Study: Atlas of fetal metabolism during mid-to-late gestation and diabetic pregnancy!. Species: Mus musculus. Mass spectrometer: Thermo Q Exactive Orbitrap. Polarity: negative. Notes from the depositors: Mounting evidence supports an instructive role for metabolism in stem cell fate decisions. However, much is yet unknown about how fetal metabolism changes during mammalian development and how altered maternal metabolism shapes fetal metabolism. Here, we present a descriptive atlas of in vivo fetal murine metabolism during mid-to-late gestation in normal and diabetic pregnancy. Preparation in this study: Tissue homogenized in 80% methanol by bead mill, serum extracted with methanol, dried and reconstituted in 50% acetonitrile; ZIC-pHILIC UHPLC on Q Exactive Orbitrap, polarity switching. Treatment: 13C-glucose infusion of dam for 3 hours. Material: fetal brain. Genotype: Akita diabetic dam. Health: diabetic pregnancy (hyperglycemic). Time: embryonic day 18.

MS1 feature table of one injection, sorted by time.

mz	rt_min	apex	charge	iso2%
300.038	10.35	6.6e4	-	-
182.979	10.35	3.9e4	-	-
226.940	10.35	2.6e4	-	-
247.961	10.35	2.3e4	-	-
274.056	10.35	2.3e4	-	-
180.951	10.35	2.1e4	-	-
184.968	10.35	1.9e4	-	-
247.056	10.41	2.1e5	1	-
246.061	10.41	1.8e5	-	-
401.049	10.41	1.5e5	-	-
244.951	10.41	1.1e5	-	-
169.984	10.41	7.6e4	-	-
94.991	10.41	6.1e4	-	-
313.003	10.41	5.9e4	-	-
96.947	10.41	4.9e4	-	-
395.086	10.41	4.9e4	-	-
404.042	10.41	4.9e4	-	-
229.045	10.41	3.9e4	-	-
359.039	10.41	3.7e4	-	-
228.050	10.41	3.5e4	-	-
182.945	10.41	3.3e4	-	-
390.979	10.41	2.9e4	-	-
322.928	10.41	2.7e4	-	-
79.955	10.41	2.2e4	-	-
359.000	10.41	1.7e4	-	-
312.007	10.41	1.6e4	-	-
314.895	10.41	1.4e4	-	-
194.935	10.46	2.3e5	-	-
252.914	10.46	2.1e5	-	-
196.922	10.46	1.4e5	-	-
348.901	10.46	1.3e5	1	12
344.028	10.46	1.3e5	-	-
216.917	10.46	1.0e5	-	-
182.987	10.46	9.5e4	-	-
308.047	10.46	7.4e4	-	-
282.952	10.46	7.0e4	-	-
158.933	10.46	6.7e4	-	-
271.924	10.46	6.4e4	-	-
272.921	10.46	5.6e4	-	-
272.913	10.46	4.4e4	-	-
267.951	10.46	4.2e4	-	-
97.958	10.46	3.8e4	-	-
330.891	10.46	3.4e4	-	-
176.931	10.46	3.3e4	-	-
238.900	10.46	3.0e4	-	-
232.882	10.46	2.9e4	-	-
136.938	10.46	2.7e4	-	-
152.916	10.46	2.7e4	-	-
175.936	10.46	2.7e4	-	-
224.905	10.46	2.7e4	-	-
196.931	10.46	2.7e4	-	-
253.913	10.46	2.3e4	-	-
136.951	10.46	2.2e4	-	-
182.976	10.46	2.1e4	-	-
218.943	10.46	2.1e4	-	-
192.909	10.46	2.0e4	-	-
134.914	10.46	1.9e4	-	-
296.920	10.46	1.7e4	-	-
374.897	10.46	1.6e4	-	-
180.941	10.46	1.6e4	-	-
330.029	10.46	1.3e4	-	-
288.986	10.52	1.1e5	1	-
275.016	10.52	7.5e4	1	-
183.030	10.52	6.9e4	-	-
96.948	10.52	4.9e4	-	-
254.990	10.52	4.4e4	-	-
254.903	10.52	3.8e4	-	-
273.001	10.52	2.1e4	-	-
339.025	10.52	1.8e4	-	-
336.015	10.58	7.7e4	-	-
421.074	10.58	1.2e4	-	-
252.959	10.64	4.8e4	-	-
493.943	10.64	4.4e4	2	-
602.904	10.64	4.2e4	-	-
220.503	10.64	3.2e4	-	-
265.466	10.64	3.0e4	-	-
463.983	10.64	3.0e4	-	-
184.951	10.64	2.9e4	-	-
240.976	10.64	2.7e4	-	-
473.471	10.64	2.4e4	-	-
624.886	10.64	2.3e4	-	-
180.520	10.64	2.1e4	-	-
300.949	10.64	2.1e4	-	-
158.923	10.64	2.0e4	-	-
586.058	10.64	1.9e4	-	-
272.882	10.64	1.5e4	-	-
200.992	10.64	1.3e4	-	-
402.993	10.70	1.6e5	-	-
130.021	10.70	1.4e5	-	-
372.969	10.70	1.3e5	1	28
176.018	10.70	1.0e5	-	-
131.024	10.70	6.9e4	-	-
463.997	10.70	6.8e4	-	-
526.907	10.70	6.5e4	1	-
143.914	10.70	5.0e4	-	-
191.025	10.70	4.8e4	-	-
520.904	10.70	4.6e4	-	-
111.018	10.70	4.3e4	-	-
191.090	10.70	4.1e4	-	-
114.017	10.70	3.7e4	-	-
191.035	10.70	3.6e4	-	-
193.015	10.70	3.3e4	-	-
522.938	10.70	3.3e4	-	-
177.021	10.70	3.2e4	-	-
371.973	10.70	3.1e4	-	-
192.029	10.70	3.0e4	-	-
362.049	10.70	2.7e4	-	-
105.934	10.70	2.7e4	-	-
86.031	10.70	2.5e4	-	-
191.041	10.70	2.4e4	-	-
323.027	10.70	2.3e4	-	-
193.032	10.70	2.3e4	-	-
273.464	10.70	2.0e4	-	-
290.966	10.70	2.0e4	-	-
542.886	10.70	1.9e4	-	-
247.008	10.70	1.7e4	-	-
193.999	10.70	1.5e4	-	-
308.977	10.70	1.3e4	-	-
192.039	10.70	1.3e4	-	-
548.891	10.70	1.2e4	-	-
112.010	10.75	1.9e5	-	-
604.067	10.75	1.2e5	1	-
113.014	10.75	1.1e5	-	-
212.988	10.75	9.0e4	-	-
296.999	10.75	9.0e4	1	12
230.998	10.75	7.9e4	-	-
213.000	10.75	7.4e4	-	-
293.996	10.75	6.5e4	1	26
606.073	10.75	4.1e4	-	-
607.077	10.75	3.5e4	1	-
88.010	10.75	3.4e4	-	-
233.005	10.75	3.0e4	-	-
232.002	10.75	2.9e4	-	-
213.992	10.75	2.9e4	-	-
602.918	10.75	2.7e4	-	-
610.087	10.75	2.6e4	-	-
214.994	10.75	2.5e4	-	-
217.014	10.75	2.5e4	-	-
215.007	10.75	2.3e4	-	-
310.977	10.75	2.2e4	-	-
310.966	10.75	1.3e4	-	-
190.992	10.81	1.1e5	-	-
87.007	10.81	1.0e5	-	-
182.508	10.81	4.7e4	-	-
191.054	10.81	4.0e4	-	-
193.016	10.81	3.9e4	-	-
190.983	10.81	3.3e4	-	-
234.982	10.81	3.1e4	-	-
191.004	10.81	2.7e4	-	-
252.980	10.81	2.7e4	-	-
372.044	10.81	2.6e4	-	-
214.004	10.81	2.5e4	-	-
369.035	10.81	2.4e4	-	-
526.925	10.81	2.3e4	-	-
388.007	10.81	2.2e4	-	-
246.976	10.81	1.6e4	-	-
232.996	10.81	1.5e4	-	-
166.016	10.81	1.3e4	-	-
262.056	10.87	1.0e5	1	-
182.989	10.87	1.0e5	-	-
190.947	10.87	9.0e4	-	-
182.938	10.87	9.0e4	-	-
191.087	10.87	6.4e4	-	-
192.953	10.87	3.2e4	-	-
191.950	10.87	3.1e4	-	-
154.964	10.87	1.3e4	-	-
205.034	10.92	1.2e5	-	-
175.023	10.92	1.1e5	-	-
345.007	10.92	1.0e5	-	-
341.997	10.92	9.3e4	1	21
183.027	10.92	6.7e4	-	-
94.991	10.92	6.5e4	-	-
404.129	10.92	5.0e4	-	-
176.934	10.92	2.2e4	-	-
169.491	10.92	1.8e4	-	-
238.909	10.92	1.6e4	-	-
171.999	10.92	1.4e4	-	-
236.172	10.92	1.4e4	-	-
182.942	10.92	1.3e4	-	-
362.976	10.92	1.2e4	-	-
251.469	10.98	2.2e5	2	-
503.943	10.98	1.2e5	-	-
249.144	10.98	1.0e5	-	-
187.144	10.98	3.3e4	-	-
184.951	10.98	2.8e4	-	-
244.045	10.98	2.8e4	-	-
525.923	10.98	2.5e4	-	-
361.973	10.98	1.7e4	-	-
521.954	10.98	1.7e4	-	-
505.944	10.98	1.5e4	-	-
272.972	10.98	1.5e4	-	-
398.954	10.98	1.4e4	-	-
458.946	10.98	1.4e4	-	-
436.964	10.98	1.3e4	-	-
253.085	10.98	1.2e4	-	-
525.017	11.04	5.3e4	-	-
264.974	11.04	5.2e4	-	-
128.070	11.04	4.6e4	-	-
260.474	11.04	4.5e4	-	-
191.050	11.04	4.3e4	-	-
